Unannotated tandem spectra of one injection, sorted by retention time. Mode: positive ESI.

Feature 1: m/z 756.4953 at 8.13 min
moz: [94.065,94.100,95.063,95.088,96.072,176.076,244.165,274.153,495.277,552.328,574.756,607.389,608.244,608.380,647.412,647.455,648.270,649.437,685.433,686.437,686.951,691.413,691.952,692.010,692.888,693.430,708.474,711.368,712.379,715.394,717.978,754.542,756.495]
intensity: [1.00,0.11,0.22,0.12,0.12,0.14,0.12,0.11,0.15,0.11,0.12,0.15,0.12,0.13,0.11,0.13,0.12,0.10,0.81,0.88,0.12,0.11,0.11,0.14,0.14,0.16,0.10,0.12,0.18,0.11,0.14,0.13,0.15]

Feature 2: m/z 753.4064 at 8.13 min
moz: [94.066,179.159,189.168,315.059,331.201,373.235,387.199,388.204,466.060,487.197,503.214,522.214,607.371,607.401,647.413,648.284,648.411,653.313,685.429,686.434,687.439,691.419,692.409,692.895,693.353,693.407,694.337,700.460,709.374,710.381,711.376,712.380,724.837,749.508,750.000,751.498]
intensity: [0.40,0.09,0.09,0.12,0.09,0.09,0.10,0.09,0.09,0.13,0.09,0.09,0.14,0.16,0.13,0.14,0.12,0.10,1.00,0.28,0.19,0.14,0.09,0.09,0.10,0.09,0.24,0.10,0.21,0.24,0.33,0.14,0.09,0.09,0.09,0.18]

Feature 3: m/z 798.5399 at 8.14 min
moz: [86.053,95.031,96.068,117.008,120.081,121.087,134.097,134.117,135.095,136.029,136.112,137.107,138.111,138.118,438.290,439.204,466.803,495.264,496.275,524.864,543.448,551.319,565.280,607.391,685.427,685.443,685.456,700.528,729.410,762.244,794.536,794.859,795.538,796.515]
intensity: [0.05,0.05,0.05,0.05,0.05,0.09,0.13,0.07,0.05,0.06,1.00,0.40,0.05,0.05,0.05,0.14,0.06,0.07,0.08,0.06,0.05,0.05,0.05,0.09,0.10,0.06,0.08,0.05,0.05,0.07,0.05,0.07,0.16,0.06]

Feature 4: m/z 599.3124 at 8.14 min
moz: [69.996,122.962,177.111,177.169,182.077,192.172,246.234,263.169,283.264,323.183,377.206,391.283,410.949,426.408,459.317,461.157,527.352,547.236,551.154,554.439,563.540,563.928,591.477,592.222,596.376,596.434,597.338,597.443,597.497,597.557]
intensity: [0.67,0.43,1.00,0.80,0.78,0.69,0.91,0.70,0.57,0.80,0.35,0.69,0.61,0.70,0.57,0.69,0.74,0.48,0.61,0.70,0.46,0.65,0.46,0.39,0.70,0.76,0.65,0.46,0.80,0.67]

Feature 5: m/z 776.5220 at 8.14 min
moz: [101.055,114.092,116.110,117.094,118.115,214.191,251.042,255.228,259.168,283.167,296.277,322.207,328.082,383.145,384.138,439.195,440.209,444.306,472.354,493.855,495.174,495.265,495.533,496.268,503.312,551.098,551.323,551.375,552.331,560.355,606.372,607.393,608.379,663.454,664.458,772.511]
intensity: [0.12,0.14,0.10,0.11,0.11,0.12,0.11,0.10,0.10,0.10,0.11,0.12,0.12,0.12,0.11,0.33,0.29,0.14,0.13,0.10,0.11,1.00,0.15,0.18,0.10,0.10,0.57,0.11,0.39,0.10,0.10,0.53,0.18,0.18,0.14,0.11]

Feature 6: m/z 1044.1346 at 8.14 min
moz: [195.105,288.206,376.314,381.284,383.276,385.289,386.282,386.343,387.355,534.396,535.272,551.330,609.274,612.253,647.422,648.432,663.303,663.449,670.173,690.890,691.410,691.908,692.411,692.918,693.412,693.912,695.386,701.403,704.331,704.370,720.381,721.374,722.377,723.404,1040.237,1040.982]
intensity: [0.08,0.08,0.08,0.10,0.12,0.29,0.08,0.42,0.10,0.08,0.08,0.17,0.08,0.08,0.42,0.23,0.09,0.13,0.08,0.08,0.90,1.00,0.66,0.26,0.20,0.15,0.08,0.13,0.09,0.08,0.33,0.15,0.09,0.10,0.09,0.09]

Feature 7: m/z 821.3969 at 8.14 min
moz: [49.066,50.945,56.008,76.966,124.088,134.056,143.078,146.079,152.838,156.078,158.095,159.098,160.101,161.107,162.125,164.146,204.151,365.044,452.127,488.324,488.816,489.331,534.392,607.389,621.671,628.383,643.809,663.451,685.272,685.434,686.437,687.504,693.288,801.940,817.574,818.790]
intensity: [0.09,0.13,0.12,0.12,0.09,0.10,0.10,0.10,0.10,0.11,1.00,0.23,0.10,0.59,0.43,0.19,0.09,0.10,0.12,0.09,0.09,0.09,0.11,0.09,0.11,0.09,0.10,0.09,0.09,0.97,0.33,0.10,0.11,0.09,0.13,0.10]

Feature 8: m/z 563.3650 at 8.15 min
moz: [149.130,200.784,222.945,230.156,234.969,237.122,251.175,261.245,311.167,316.215,356.940,392.342,448.360,450.246,486.781,505.274,505.337,511.341,526.272,548.499,560.436,561.366,561.400,561.458,561.506]
intensity: [0.31,0.25,0.32,0.39,0.17,0.41,0.51,0.25,0.29,0.34,0.05,0.31,0.22,0.26,0.18,0.26,0.44,0.28,0.26,0.31,0.22,1.00,0.75,0.31,0.28]

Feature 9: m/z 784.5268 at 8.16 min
moz: [106.064,107.074,108.078,111.074,120.081,121.090,122.096,123.093,124.087,125.096,295.877,327.074,340.344,383.139,439.199,440.211,454.762,495.265,496.267,505.212,516.341,551.326,552.332,607.388,608.397,609.418,663.448,664.458]
intensity: [0.02,0.07,0.02,0.01,0.02,0.02,1.00,0.16,0.18,0.02,0.01,0.01,0.01,0.04,0.05,0.03,0.01,0.09,0.06,0.01,0.01,0.08,0.02,0.06,0.05,0.01,0.08,0.03]

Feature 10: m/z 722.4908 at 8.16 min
moz: [327.086,383.138,384.143,439.202,440.204,495.265,496.266,497.259,551.324,552.327,607.388,608.395,609.386,663.446,664.452,685.434,686.435]
intensity: [0.01,0.04,0.02,0.09,0.04,0.13,0.05,0.01,0.07,0.03,0.04,0.03,0.01,0.02,0.02,1.00,0.21]

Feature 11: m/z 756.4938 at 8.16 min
moz: [67.016,93.057,94.065,97.074,177.119,298.244,388.128,440.199,458.290,492.339,495.257,496.269,497.289,532.026,558.003,607.379,647.421,648.410,663.462,666.300,685.432,686.431,687.058,687.439,691.927,693.388,711.380,712.377,723.376,728.481,730.179,734.979,753.031,753.255,754.534,756.495]
intensity: [0.20,0.21,1.00,0.21,0.23,0.17,0.17,0.18,0.18,0.20,0.18,0.19,0.17,0.20,0.19,0.17,0.47,0.21,0.30,0.19,0.98,0.73,0.18,0.42,0.21,0.18,0.27,0.27,0.17,0.20,0.18,0.18,0.17,0.20,0.20,0.22]

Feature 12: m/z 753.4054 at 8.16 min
moz: [93.932,94.065,155.068,333.269,452.530,459.458,468.569,487.186,528.332,529.641,552.305,552.352,576.380,595.672,607.486,648.396,648.428,655.427,663.414,685.433,686.441,686.577,687.444,691.426,691.921,692.400,693.344,707.342,709.384,710.377,711.372,717.451,720.391,750.508,750.973,753.397]
intensity: [0.05,0.19,0.05,0.05,0.05,0.05,0.05,0.10,0.05,0.06,0.06,0.06,0.06,0.05,0.05,0.05,0.08,0.06,0.05,1.00,0.52,0.05,0.22,0.09,0.05,0.06,0.12,0.07,0.25,0.22,0.18,0.07,0.07,0.06,0.06,0.05]

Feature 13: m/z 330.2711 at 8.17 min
moz: [91.078,95.090,101.884,105.857,126.931,131.011,132.971,133.095,135.116,184.835,187.191,192.001,192.136,202.120,210.268,230.151,231.146,240.176,245.894,246.172,256.159,259.181,264.129,265.068,271.330,272.137,273.205,284.087,298.225,300.220,300.247,301.159,314.247,315.258,316.260,317.250]
intensity: [0.14,0.11,0.09,0.11,0.16,0.10,0.14,0.13,0.14,0.09,0.09,0.15,0.10,0.13,0.11,0.12,0.13,0.10,0.08,0.10,0.09,0.09,0.11,0.12,0.14,0.10,0.10,0.09,0.12,0.09,0.08,0.10,1.00,0.40,0.18,0.09]

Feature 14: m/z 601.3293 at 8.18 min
moz: [163.045,163.083,187.145,204.149,213.141,221.201,235.049,255.223,287.984,297.152,321.844,331.205,343.012,452.014,492.861,495.255,500.366,504.421,508.480,531.407,545.963,546.442,556.350,558.408,561.389,569.226,571.408,584.042,591.372,594.915,597.895,598.380,599.317,599.369,599.453,599.508]
intensity: [0.52,0.62,0.69,0.75,0.55,0.52,1.00,0.59,0.67,0.66,0.50,0.52,0.73,0.81,0.97,0.66,0.58,0.53,0.77,0.55,0.64,0.59,0.52,0.53,0.62,0.59,0.55,0.80,0.66,0.58,0.91,0.80,1.00,0.59,0.50,0.64]

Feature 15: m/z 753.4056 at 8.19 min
moz: [75.897,94.064,193.015,220.184,439.185,441.290,495.271,529.436,553.345,592.359,609.269,630.897,647.440,647.629,657.463,662.474,685.324,685.441,686.435,687.444,691.416,691.930,692.386,693.367,695.340,696.366,709.372,710.380,711.373,712.368,712.427,720.387,731.822,749.450,749.502,749.992]
intensity: [0.12,0.69,0.10,0.11,0.11,0.11,0.19,0.12,0.13,0.11,0.11,0.11,0.16,0.11,0.12,0.11,0.11,1.00,0.42,0.24,0.17,0.13,0.12,0.17,0.13,0.17,0.36,0.18,0.50,0.12,0.18,0.19,0.12,0.12,0.14,0.14]

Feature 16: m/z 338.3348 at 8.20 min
moz: [74.878,83.963,91.053,93.071,95.087,97.062,97.102,98.097,100.046,100.074,107.085,109.100,110.101,111.080,111.117,114.092,121.102,123.116,124.117,128.109,135.118,139.111,142.151,149.132,150.135,153.128,162.895,163.147,177.163,191.175,195.175,198.224,223.222,254.279,296.335,321.326]
intensity: [0.24,0.23,0.23,0.35,0.75,0.74,0.24,0.37,0.23,0.67,0.74,0.35,0.37,0.27,0.53,0.63,0.83,0.39,0.23,0.60,1.00,0.33,0.38,0.47,0.23,0.74,0.23,0.70,0.24,0.24,0.30,0.24,0.23,0.24,0.69,0.23]

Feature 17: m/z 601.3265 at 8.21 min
moz: [129.988,133.088,137.129,153.126,156.056,166.073,221.231,229.070,235.126,239.181,319.149,320.153,366.194,369.347,378.162,418.008,421.242,428.809,433.935,435.208,471.304,478.827,501.404,517.368,517.463,528.428,537.960,542.341,543.468,561.389,598.303,598.887,599.312,599.399,599.804,601.330]
intensity: [0.42,0.39,0.47,0.49,0.36,0.50,0.32,0.32,0.36,0.33,0.32,0.42,0.31,0.35,0.37,0.35,0.38,0.36,0.36,0.35,0.40,0.34,0.46,0.41,0.37,0.33,0.31,0.32,0.34,0.35,0.39,0.46,0.41,0.43,0.40,1.00]

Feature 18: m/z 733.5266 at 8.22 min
moz: [107.967,109.101,153.087,171.019,186.120,251.144,262.076,310.694,356.065,383.133,395.326,439.192,440.224,460.124,466.060,495.250,497.281,535.387,551.335,569.686,591.381,647.417,668.285,670.442,688.460,689.446,690.284,690.415,691.417,692.891,699.403,701.468,704.333,721.482,730.481,731.148]
intensity: [0.41,0.47,0.51,0.42,0.47,0.42,0.51,0.46,0.42,0.88,0.43,0.41,0.44,0.41,0.52,0.71,0.58,0.46,0.68,0.55,0.44,1.00,0.49,0.43,0.58,0.76,0.51,0.48,0.41,0.44,0.49,0.45,0.52,0.51,0.70,0.51]

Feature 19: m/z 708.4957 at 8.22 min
moz: [151.096,226.032,246.116,268.988,282.063,307.111,308.110,311.294,338.346,342.023,363.156,364.197,375.211,380.240,383.143,406.014,439.204,439.261,440.211,494.002,495.258,496.264,551.329,552.338,607.388,608.389,647.335,661.459,663.446,664.455,687.479,700.503,705.168,705.445,705.490,705.951]
intensity: [0.18,0.18,0.22,0.18,0.20,0.20,0.18,0.19,0.19,0.40,0.20,0.19,0.19,0.26,1.00,0.18,0.73,0.22,0.53,0.24,0.80,0.39,0.60,0.56,0.65,0.78,0.18,0.22,0.27,0.29,0.44,0.25,0.22,0.20,0.26,0.21]

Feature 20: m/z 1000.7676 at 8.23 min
moz: [327.077,338.340,363.171,383.140,384.145,439.201,440.206,441.201,495.265,496.267,497.271,498.274,551.204,551.328,552.329,553.338,607.390,608.392,609.395,663.319,663.451,664.456,665.456]
intensity: [0.02,0.01,0.02,0.04,0.01,0.26,0.08,0.02,1.00,0.30,0.05,0.01,0.01,0.67,0.25,0.09,0.73,0.24,0.07,0.01,0.57,0.28,0.08]

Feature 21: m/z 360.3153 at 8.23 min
moz: [95.086,124.026,171.084,184.119,191.985,229.203,256.174,271.920,290.977,313.204,343.277,358.262]
intensity: [0.93,0.81,1.00,0.91,0.57,0.28,0.50,0.80,0.43,0.52,0.57,0.59]

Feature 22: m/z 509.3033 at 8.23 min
moz: [104.974,117.099,158.966,161.815,171.087,174.122,193.103,200.139,201.131,225.171,234.991,237.178,241.084,246.791,259.101,260.079,278.783,280.878,287.167,315.247,326.340,346.023,371.170,379.778,381.809,408.782,430.516,457.544,468.810,469.349,469.379,469.414,507.302,507.316,507.327,507.386]
intensity: [0.68,0.79,0.58,0.84,0.89,0.65,0.58,0.72,1.00,0.82,0.82,0.86,0.77,0.75,0.65,0.58,0.95,0.68,0.74,0.56,0.61,0.67,0.72,0.77,0.75,0.56,0.56,0.58,0.91,0.65,0.65,0.96,0.56,0.98,0.60,0.81]

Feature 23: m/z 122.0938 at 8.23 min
moz: [63.908,92.050,106.064,107.072]
intensity: [0.79,0.43,0.70,1.00]

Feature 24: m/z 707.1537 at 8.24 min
moz: [136.008,151.045,208.949,209.032,225.048,226.050,227.197,249.978,281.051,284.058,285.009,299.058,301.069,305.151,324.814,325.982,331.959,341.014,343.011,356.070,357.068,358.064,360.027,371.343,380.228,439.199,495.268,496.271,551.333,552.339,591.387,607.388,608.407,610.403,663.450,687.458]
intensity: [0.25,0.35,0.21,0.22,0.36,0.35,0.21,0.20,0.73,0.33,0.33,0.41,0.19,0.21,0.20,0.21,0.20,0.29,0.27,0.22,0.29,0.24,0.26,0.26,0.20,0.83,0.71,1.00,0.52,0.36,0.20,0.60,0.39,0.21,0.37,0.22]

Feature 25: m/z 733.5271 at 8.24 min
moz: [95.086,115.111,117.090,119.008,123.112,163.081,205.194,207.134,207.997,219.175,291.123,294.072,306.174,338.328,384.283,401.216,413.237,424.254,435.337,455.321,473.294,495.270,561.304,590.031,613.880,616.042,621.438,622.337,647.427,656.426,688.451,689.436,713.804,721.354,730.336,731.814]
intensity: [0.54,0.53,0.64,0.63,0.47,0.71,0.63,0.65,0.52,0.45,0.67,0.46,0.57,0.48,0.46,0.54,0.58,0.58,0.46,0.58,0.53,0.83,0.49,0.52,0.55,0.46,0.48,0.48,1.00,0.48,0.75,0.72,0.60,0.55,0.61,0.64]

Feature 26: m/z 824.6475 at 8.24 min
moz: [117.090,134.095,147.096,158.094,161.109,162.126,163.096,163.131,164.109,164.141,275.110,319.140,320.142,321.138,345.660,346.175,375.206,376.208,431.272,432.276,466.323,485.385,486.394,487.333,487.380,487.393,488.330,489.403,685.427,686.436,687.440,803.537,821.604,822.225,822.597,822.897]
intensity: [0.09,0.09,0.10,0.10,0.32,0.23,0.09,0.10,0.09,0.19,0.10,0.19,0.09,0.10,0.11,0.12,1.00,0.18,0.40,0.11,0.09,0.16,0.10,0.25,0.11,0.12,0.09,0.11,0.27,0.18,0.19,0.12,0.14,0.09,0.15,0.09]

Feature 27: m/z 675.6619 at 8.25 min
moz: [95.084,97.100,100.076,107.085,109.098,111.082,111.115,121.100,125.096,128.105,135.116,137.129,139.111,142.122,149.133,153.128,156.138,163.147,167.141,177.164,184.168,191.177,195.174,198.183,240.232,254.247,268.263,303.304,321.316,322.318,338.340,339.345,340.346,439.199,495.264,551.321]
intensity: [0.07,0.09,0.06,0.11,0.08,0.18,0.14,0.19,0.16,0.10,0.22,0.07,0.12,0.13,0.16,0.10,0.07,0.11,0.06,0.08,0.08,0.06,0.06,0.11,0.06,0.07,0.07,0.23,0.43,0.07,1.00,0.22,0.06,0.12,0.19,0.07]

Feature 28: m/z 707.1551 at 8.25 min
moz: [166.941,209.032,225.046,268.997,282.049,283.043,285.008,287.012,300.053,355.065,356.074,357.059,358.056,361.014,363.024,373.089,437.299,439.200,439.261,440.193,445.263,446.247,495.265,496.268,497.269,505.771,551.322,552.335,607.390,608.389,626.319,658.839,663.447,680.201,705.469,705.573]
intensity: [0.24,0.24,0.32,0.35,0.36,0.26,0.22,0.24,0.32,0.40,0.24,0.29,0.28,0.28,0.24,0.36,0.23,0.43,0.25,0.33,0.24,0.26,1.00,0.32,0.31,0.24,0.64,0.48,0.41,0.26,0.23,0.25,0.39,0.24,0.37,0.32]

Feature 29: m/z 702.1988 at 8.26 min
moz: [115.023,149.044,207.034,213.176,223.068,224.065,225.040,230.122,239.094,266.996,269.000,281.048,285.009,286.007,286.091,297.077,299.060,301.037,319.711,323.076,341.005,342.008,355.070,356.069,357.067,359.027,360.046,361.024,429.092,465.505,546.342,620.262,645.365,686.444,699.467,700.469]
intensity: [0.16,0.27,0.28,0.21,0.37,0.24,0.86,0.16,0.26,0.38,0.16,0.43,0.37,0.39,0.16,0.19,0.48,0.17,0.16,0.16,0.32,0.25,1.00,0.61,0.33,0.39,0.18,0.18,0.17,0.15,0.15,0.17,0.36,0.16,0.27,0.15]

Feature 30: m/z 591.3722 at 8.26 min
moz: [137.057,163.073,164.987,165.051,169.080,195.072,207.094,211.071,211.094,213.082,321.243,324.218,346.170,347.839,355.250,369.166,393.218,417.320,419.234,424.200,459.295,459.325,479.250,480.251,481.270,482.294,531.373,543.369,545.373,551.406,552.433,587.497,588.414,588.556,589.385,589.427]
intensity: [0.46,0.45,0.38,0.33,0.37,0.41,0.36,0.37,0.41,0.98,0.33,0.33,0.34,0.45,0.37,0.41,0.38,0.34,0.37,0.37,0.43,0.37,1.00,0.51,0.79,0.33,0.54,0.33,0.57,0.41,0.34,0.44,0.37,0.34,0.44,0.78]

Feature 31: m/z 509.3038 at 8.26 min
moz: [113.051,161.137,166.109,170.000,173.128,201.142,203.177,205.199,210.178,226.163,239.063,276.263,325.179,336.138,339.228,344.243,352.188,354.144,371.215,385.223,385.391,408.198,421.262,426.799,465.313,468.783,469.395,470.237,470.405,472.414,491.420,506.325,506.451,507.307,507.345,507.442]
intensity: [0.76,0.61,0.64,0.54,0.76,0.76,0.79,0.57,0.76,0.54,0.64,0.48,0.63,0.49,0.57,0.64,0.51,0.55,0.52,0.58,0.54,0.58,0.54,0.55,0.48,0.63,0.57,0.55,0.52,0.49,0.49,0.96,0.57,0.97,1.00,0.51]

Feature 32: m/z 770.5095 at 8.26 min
moz: [62.068,82.905,101.057,108.047,108.062,108.080,109.077,129.988,175.129,203.171,213.022,213.871,215.121,217.073,223.269,256.177,261.181,265.895,270.153,288.155,300.171,307.128,317.232,328.154,356.061,411.127,429.320,460.302,495.262,506.326,608.390,685.442,686.408,727.395,750.492,768.814]
intensity: [0.20,0.24,0.20,0.20,0.22,1.00,0.64,0.18,0.20,0.28,0.23,0.20,0.26,0.23,0.23,0.36,0.19,0.19,0.20,0.21,0.21,0.27,0.20,0.19,0.20,0.20,0.20,0.20,0.23,0.21,0.20,0.32,0.20,0.25,0.19,0.22]

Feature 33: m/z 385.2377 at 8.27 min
moz: [96.066,102.010,103.014,114.088,118.971,135.120,159.122,160.994,161.989,162.992,181.063,185.114,191.061,231.095,238.165,257.198,272.889,273.118,274.127,275.118,276.121,301.891,302.199,309.200,311.209,312.260,325.337,326.131,340.164,342.201,360.170,385.243]
intensity: [0.11,0.33,0.10,0.10,0.19,0.14,0.13,1.00,0.10,0.10,0.09,0.09,0.13,0.11,0.25,0.16,0.10,0.98,0.18,0.09,0.10,0.11,0.10,0.10,0.10,0.13,0.10,0.10,0.09,0.12,0.10,0.09]

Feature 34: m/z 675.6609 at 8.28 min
moz: [57.994,100.073,109.101,111.115,114.088,114.103,121.101,129.990,149.135,153.131,157.182,163.001,171.063,219.213,223.101,239.089,265.259,282.280,294.134,303.306,304.310,327.083,335.218,337.226,338.340,368.876,383.134,421.256,439.200,495.265,551.324,607.386,635.523,644.107,663.442,672.912]
intensity: [0.16,0.16,0.17,0.17,0.32,0.20,0.16,0.16,0.16,0.19,0.16,0.16,0.16,0.18,0.18,0.24,0.16,0.17,0.28,0.18,0.17,0.43,0.26,0.16,0.56,0.16,0.21,0.32,0.20,0.54,1.00,0.33,0.16,0.16,0.27,0.21]

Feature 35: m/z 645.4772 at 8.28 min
moz: [97.921,111.093,130.069,146.115,147.088,173.076,222.957,224.931,241.216,242.962,257.134,276.183,291.225,309.183,346.159,351.721,358.148,440.167,447.378,460.981,463.142,473.713,501.313,509.439,601.407,602.364,605.361,605.534,606.366,610.372,612.420,639.573,640.540,642.920,643.379,645.486]
intensity: [0.08,0.07,0.09,0.10,0.08,0.07,0.07,0.08,0.07,0.14,0.07,0.07,0.07,0.08,0.07,0.11,0.07,0.09,0.07,0.09,0.09,0.09,0.10,0.07,0.08,0.08,0.25,0.07,0.07,0.12,0.09,0.08,0.08,0.07,0.10,1.00]

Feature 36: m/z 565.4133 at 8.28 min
moz: [115.147,134.107,149.138,173.070,187.872,188.154,191.067,199.011,221.079,243.046,255.203,257.220,276.968,300.105,312.154,321.246,339.096,351.833,367.352,434.037,442.232,503.437,509.502,515.463,521.300,522.468,523.389,525.312,526.320,546.421,548.619,555.775,563.299,563.369,563.455,565.422]
intensity: [0.09,0.09,0.11,0.11,0.07,0.07,0.11,0.09,0.07,0.08,0.08,0.08,0.08,0.08,0.10,0.07,0.09,0.08,0.09,0.08,0.09,0.10,0.09,0.08,0.07,0.08,0.08,0.16,0.08,0.07,0.10,0.09,0.09,1.00,0.10,0.29]

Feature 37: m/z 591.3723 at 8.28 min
moz: [107.046,121.062,124.037,125.134,139.075,168.077,172.106,175.032,181.020,184.116,193.128,195.066,207.056,213.078,230.083,230.116,239.100,246.944,268.132,270.091,284.246,293.177,309.316,410.263,421.246,470.012,479.253,481.259,481.290,481.338,487.315,531.368,533.383,553.380,589.386,589.426]
intensity: [0.61,0.54,0.50,0.60,0.75,0.60,0.56,0.63,0.68,0.52,0.54,0.50,0.55,0.57,0.58,0.54,0.63,0.54,0.63,0.56,0.77,0.50,0.54,0.70,0.50,0.56,0.69,0.68,0.63,0.51,0.91,0.60,0.58,0.74,0.96,1.00]

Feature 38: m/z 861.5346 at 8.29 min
moz: [67.042,149.062,150.065,173.123,176.082,198.129,199.124,200.113,200.175,214.104,239.085,269.183,286.186,289.163,297.168,330.195,332.186,369.224,379.227,415.172,416.206,434.257,437.020,470.090,471.231,527.296,528.317,550.378,626.344,651.442,673.449,675.349,685.455,851.865,858.206,859.533]
intensity: [0.22,0.21,0.20,0.21,0.22,0.35,0.53,0.43,0.22,0.23,0.20,0.20,0.20,0.20,0.27,0.20,0.21,0.20,0.21,1.00,0.22,0.38,0.21,0.22,0.40,0.42,0.33,0.20,0.29,0.22,0.21,0.21,0.22,0.21,0.27,0.20]

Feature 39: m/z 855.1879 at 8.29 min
moz: [80.868,95.881,151.046,190.155,190.998,192.059,192.175,223.057,224.069,225.039,232.899,237.843,252.122,268.005,268.988,281.171,283.257,301.065,341.015,343.874,355.065,355.280,356.062,433.074,450.111,667.784,686.442,713.462,812.866,842.960,852.103,852.566,853.545,853.565,853.576,855.200]
intensity: [0.29,0.25,0.48,0.35,0.26,0.30,0.34,0.24,0.26,0.27,0.26,0.32,0.27,0.28,0.27,0.24,0.25,0.29,0.43,0.33,0.33,0.28,0.34,0.25,0.25,0.29,0.44,0.34,0.31,0.29,0.36,0.31,0.42,0.34,0.97,1.00]

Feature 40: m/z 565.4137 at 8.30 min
moz: [61.911,104.069,119.082,132.084,158.968,202.197,215.148,225.069,225.162,225.195,253.157,253.182,265.162,298.343,307.063,307.114,313.161,331.208,350.349,391.196,403.291,416.972,469.754,481.260,519.339,519.466,525.311,525.397,526.308,527.440,529.467,544.419,545.460,546.459,561.407,563.375]
intensity: [0.18,0.19,0.20,0.31,0.31,0.16,0.16,0.18,0.17,0.17,0.16,0.17,0.21,0.16,0.16,0.18,0.17,0.23,0.16,0.19,0.18,0.21,0.21,0.16,0.24,0.16,0.51,0.16,0.16,0.19,0.20,0.19,0.16,0.16,0.18,1.00]

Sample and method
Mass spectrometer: maXis
Preparation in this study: Stock compounds (10 mM DMSO) pooled per row into methanol, diluted to 10 µM; Kinetex C18 column, 7 min water-acetonitrile gradient with 0.1% formic acid; Bruker maXis qTOF, positive ESI, data-dependent MS/MS.
Sample: extract: methanol; dose: 10 µM; run type: standard
Project: NIH Pharmacologically Active Library
